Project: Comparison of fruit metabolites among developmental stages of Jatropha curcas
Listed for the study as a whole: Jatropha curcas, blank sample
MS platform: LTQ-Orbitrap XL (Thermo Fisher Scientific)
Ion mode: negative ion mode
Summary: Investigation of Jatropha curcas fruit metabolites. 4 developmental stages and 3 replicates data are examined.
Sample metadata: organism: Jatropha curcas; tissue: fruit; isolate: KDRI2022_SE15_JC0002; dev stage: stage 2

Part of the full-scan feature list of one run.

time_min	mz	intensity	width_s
5.11	638.042	1.4e5	7
5.11	148.950	1.2e5	7
5.11	322.941	1.2e5	7
5.14	394.107	8.3e5	10
5.14	207.059	6.7e5	10
5.14	697.210	5.5e5	9
5.14	875.324	5.3e5	10
5.14	568.070	5.2e5	11
5.14	1178.427	2.5e5	9
5.14	408.960	2.0e5	7
5.14	660.396	1.3e5	11
5.14	636.045	1.3e5	9
5.14	1448.785	1.2e5	9
5.14	765.185	9.9e4	7
5.14	304.112	9.9e4	10
5.17	1145.683	3.6e5	10
5.17	278.915	3.5e5	7
5.17	392.895	1.2e5	7
5.20	160.956	8.4e5	19
5.20	458.924	4.1e5	5
5.20	164.935	2.5e5	7
5.20	566.005	2.4e5	7
5.20	212.938	1.8e5	7
5.20	429.019	1.1e5	14
5.23	222.956	3.1e5	18
5.23	266.964	2.9e5	21
5.23	556.891	2.2e5	7
5.23	316.859	1.2e5	7
5.26	316.929	9.9e5	9
5.26	927.285	8.0e5	9
5.26	292.894	7.9e5	7
5.26	1197.645	5.9e5	11
5.26	438.999	5.8e5	7
5.26	196.923	5.7e5	9
5.26	264.967	4.8e5	19
5.26	440.927	3.5e5	12
5.26	534.922	3.5e5	7
5.26	711.354	3.1e5	11
5.26	438.930	2.9e5	12
5.29	428.817	8.9e5	7
5.29	572.877	3.5e5	7
5.29	476.955	3.3e5	7
5.29	314.876	2.6e5	5
5.29	332.845	2.2e5	5
5.32	466.773	9.9e5	7
5.32	216.909	5.9e5	9
5.32	352.832	4.9e5	7
5.32	474.911	4.1e5	11
5.32	376.944	2.4e5	9
5.32	354.885	2.2e5	9
5.32	468.769	1.3e5	7
5.35	544.682	8.8e5	7
5.35	640.652	8.3e5	7
5.35	164.947	7.4e5	9
5.35	234.879	6.6e5	9
5.35	318.843	6.1e5	7
5.35	300.870	5.9e5	7
5.35	526.711	4.5e5	7
5.35	390.788	4.0e5	7
5.35	408.760	3.8e5	7
5.35	597.106	2.2e5	11
5.35	454.765	1.9e5	7
5.35	356.882	1.6e5	9
5.35	619.948	1.3e5	7
5.38	452.767	9.1e5	7
5.38	580.640	9.0e5	5
5.38	270.839	7.0e5	9
5.38	528.679	4.9e5	7
5.38	308.795	4.8e5	7
5.38	400.805	4.2e5	7
5.38	356.799	4.1e5	7
5.38	574.684	4.0e5	7
5.38	338.826	2.6e5	9
5.38	484.024	1.7e5	11
5.38	304.835	1.6e5	9
5.41	560.678	9.1e5	7
5.41	438.761	8.9e5	7
5.41	392.756	8.8e5	7
5.41	644.639	6.7e5	5
5.41	612.640	5.2e5	5
5.41	728.600	5.1e5	5
5.41	266.880	4.7e5	7
5.41	562.676	4.0e5	7
5.41	286.864	2.6e5	7
5.41	394.754	2.4e5	5
5.41	218.877	2.2e5	7
5.41	248.909	2.0e5	9
5.44	722.644	8.4e5	5
5.44	556.720	6.4e5	5
5.44	806.605	6.3e5	7
5.44	388.798	6.1e5	7
5.44	640.681	6.1e5	5
5.44	472.758	5.9e5	7
5.44	808.603	5.3e5	5
5.44	890.566	4.2e5	7
5.44	348.844	2.6e5	7
5.44	370.826	2.5e5	7
5.47	112.986	5.8e5	10
5.47	280.908	5.8e5	10
5.47	432.063	2.6e5	14
5.47	302.923	1.9e5	14
5.47	847.608	1.5e5	9
5.47	450.828	1.1e5	9
5.47	366.867	1.1e5	7
5.47	516.024	9.8e4	10
5.49	342.983	9.2e5	9
5.49	333.059	8.8e5	9
5.49	426.944	7.7e5	9
5.49	364.869	5.5e5	10
5.49	632.822	4.7e5	9
5.49	448.830	4.7e5	10
5.49	716.783	3.9e5	9
5.49	532.791	3.7e5	10
5.49	800.745	3.6e5	9
5.49	616.753	3.6e5	9
5.49	884.706	3.2e5	7
5.49	464.900	3.2e5	7
5.49	548.861	3.0e5	7
5.49	784.675	2.6e5	9
5.49	968.668	2.4e5	9
5.49	842.629	2.0e5	9
5.49	868.636	1.9e5	7
5.49	1012.550	1.8e5	7
5.49	384.839	1.7e5	10
5.49	786.673	1.5e5	7
5.49	618.751	1.5e5	9
5.49	702.714	1.4e5	16
5.49	952.597	1.4e5	7
5.49	534.789	1.4e5	9
5.49	718.781	1.4e5	7
5.49	870.635	1.3e5	7
5.49	793.661	1.2e5	7
5.49	751.680	1.2e5	7
5.49	667.719	1.1e5	7
5.49	1038.556	9.9e4	7
5.49	599.985	9.6e4	9
5.52	968.571	9.3e5	9
5.52	241.012	6.1e5	7
5.52	1052.532	5.7e5	9
5.52	565.047	5.7e5	7
5.52	510.905	4.5e5	9
5.52	1136.494	4.2e5	9
5.52	1138.493	4.2e5	9
5.52	675.706	4.0e5	9
5.52	759.668	4.0e5	9
5.52	674.707	3.8e5	9
5.52	843.628	3.8e5	9
5.52	594.867	3.7e5	9
5.52	758.668	3.4e5	9
5.52	1222.452	3.0e5	9
5.52	324.973	2.9e5	7
5.52	340.091	2.8e5	10
5.52	196.947	2.7e5	10
5.52	636.722	2.6e5	10
5.52	927.589	2.6e5	7
5.52	888.605	2.6e5	9
5.52	552.761	2.5e5	10
5.52	408.934	2.4e5	7
5.52	424.052	2.3e5	10
5.52	1220.455	2.2e5	7
5.52	1052.628	2.0e5	7
5.52	972.568	2.0e5	9
5.52	803.648	1.9e5	7
5.52	634.820	1.8e5	7
5.52	802.743	1.8e5	7
5.52	545.969	1.7e5	9
5.52	926.590	1.5e5	7
5.52	713.892	1.3e5	7
5.52	1096.512	1.3e5	7
5.52	1306.414	1.3e5	9
5.52	512.904	1.1e5	7
5.52	1010.550	1.0e5	14
5.52	1224.457	9.9e4	7
5.55	720.683	3.3e5	10
5.55	468.800	2.5e5	10
5.55	300.878	1.7e5	10
5.55	629.930	1.6e5	7
5.55	761.650	1.3e5	10
5.55	462.008	1.3e5	7
5.58	434.812	8.4e5	7
5.58	470.770	6.2e5	7
5.58	518.773	6.0e5	7
5.58	890.577	5.9e5	7
5.58	808.615	5.8e5	5
5.58	684.698	5.1e5	7
5.58	386.809	4.7e5	7
5.58	892.576	4.6e5	7
5.58	974.536	4.1e5	5
5.58	1058.498	3.5e5	5
5.58	128.962	1.7e5	10
5.61	568.747	1.0e6	7
5.61	350.851	8.3e5	9
5.61	266.890	7.4e5	7
5.61	182.929	5.2e5	9
5.61	858.587	5.2e5	5
5.61	302.135	3.7e5	16
5.61	310.897	3.6e5	7
5.61	302.848	2.9e5	7
5.61	226.936	2.8e5	7
5.61	912.561	2.1e5	7
